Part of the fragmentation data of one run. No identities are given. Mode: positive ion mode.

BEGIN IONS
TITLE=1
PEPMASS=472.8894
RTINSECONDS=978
200.8750 8
200.9520 100
201.9570 8
216.9225 9
225.0536 20
226.8895 16
226.9514 57
254.0382 8
270.9632 15
283.1701 9
335.0258 18
336.9259 15
336.9443 11
351.8535 10
364.8905 8
379.0296 11
407.0457 9
426.7905 13
END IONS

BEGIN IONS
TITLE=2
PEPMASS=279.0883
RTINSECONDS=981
201.0467 100
202.0431 15
202.0536 19
202.0723 10
203.0701 8
203.0832 9
205.0140 8
210.9858 8
219.0279 11
219.0564 47
219.0778 12
220.0577 20
220.0781 12
221.0671 10
236.0217 11
261.9578 11
271.8761 7
277.1413 10
END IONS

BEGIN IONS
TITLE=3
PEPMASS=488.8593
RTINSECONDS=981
198.9515 22
201.8895 8
208.8763 8
216.9230 33
218.9199 24
220.9354 10
225.0502 15
226.0497 9
226.9513 100
265.0432 12
272.9878 9
284.9561 14
300.8947 9
352.8941 21
354.8831 8
381.8135 12
382.8017 11
467.9457 9
END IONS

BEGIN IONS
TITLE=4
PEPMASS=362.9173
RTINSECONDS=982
194.9765 5
200.9510 6
220.8828 5
220.9373 5
225.0522 73
226.8814 5
226.9183 5
226.9514 100
227.0549 12
227.2608 5
227.9571 6
244.9016 6
246.8820 5
251.0824 5
267.9045 9
278.2101 6
302.1165 5
323.9785 6
END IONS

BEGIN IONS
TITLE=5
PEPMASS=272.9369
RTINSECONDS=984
195.2138 19
201.0465 18
203.0178 17
203.1901 12
204.9527 18
205.0820 25
214.1304 20
219.1843 17
225.0508 100
226.0510 25
226.0705 14
227.0543 13
229.9236 22
254.2139 14
255.1740 13
256.2585 12
257.2690 13
258.1340 17
END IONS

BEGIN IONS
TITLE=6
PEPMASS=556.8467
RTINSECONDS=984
200.9503 23
216.9194 38
218.9273 13
225.0514 61
226.9504 100
226.9805 13
227.9521 12
284.9081 15
288.9092 10
293.0325 12
294.9366 21
325.0140 11
352.8983 44
362.9279 20
362.9530 11
371.2266 37
420.8892 12
430.9102 12
END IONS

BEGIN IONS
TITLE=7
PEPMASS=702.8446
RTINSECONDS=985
198.9563 5
200.9488 4
225.0513 17
226.9497 100
293.0436 5
294.9370 7
362.9255 13
362.9409 6
430.9113 57
430.9421 10
431.9081 4
498.9031 22
566.8925 5
634.8872 4
699.5497 4
END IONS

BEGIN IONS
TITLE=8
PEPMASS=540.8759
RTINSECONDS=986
200.9513 90
216.9209 18
225.0552 73
226.9523 90
226.9701 16
242.9210 16
272.9398 15
311.0406 22
325.0099 18
327.2045 19
334.9383 15
335.0282 19
336.9259 100
338.9209 18
361.0315 35
404.9123 29
472.8948 17
472.9152 14
END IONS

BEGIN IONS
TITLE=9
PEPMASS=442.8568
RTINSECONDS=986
197.2252 28
212.8667 29
225.0520 28
226.9531 84
238.9128 38
240.0912 32
247.9462 33
279.1940 30
288.9365 54
300.2701 29
306.8922 55
306.9047 72
308.8854 64
362.1208 29
392.9435 47
428.2788 28
441.2941 100
441.3434 28
END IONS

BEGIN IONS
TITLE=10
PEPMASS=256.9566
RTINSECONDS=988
195.0278 55
195.0770 97
200.1099 97
217.9938 90
224.0541 90
224.0816 69
224.1687 79
225.0405 90
225.1760 31
237.1849 69
238.0935 31
238.1596 83
239.0866 79
241.0433 38
241.1526 100
255.1007 59
255.2303 76
END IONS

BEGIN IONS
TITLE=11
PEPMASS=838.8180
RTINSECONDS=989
225.0548 5
226.9507 100
336.9273 7
362.9279 20
430.9107 22
564.9934 4
566.8917 20
702.8577 8
702.8815 8
END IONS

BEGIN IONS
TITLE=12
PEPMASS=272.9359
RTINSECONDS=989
196.1389 18
203.0091 18
206.9254 13
208.0521 14
209.0447 18
219.2115 15
221.1012 19
225.0532 100
226.0428 23
237.1849 11
242.0949 18
255.1056 21
255.2327 17
255.2523 16
256.2609 21
256.2731 17
258.1045 16
271.2026 12
END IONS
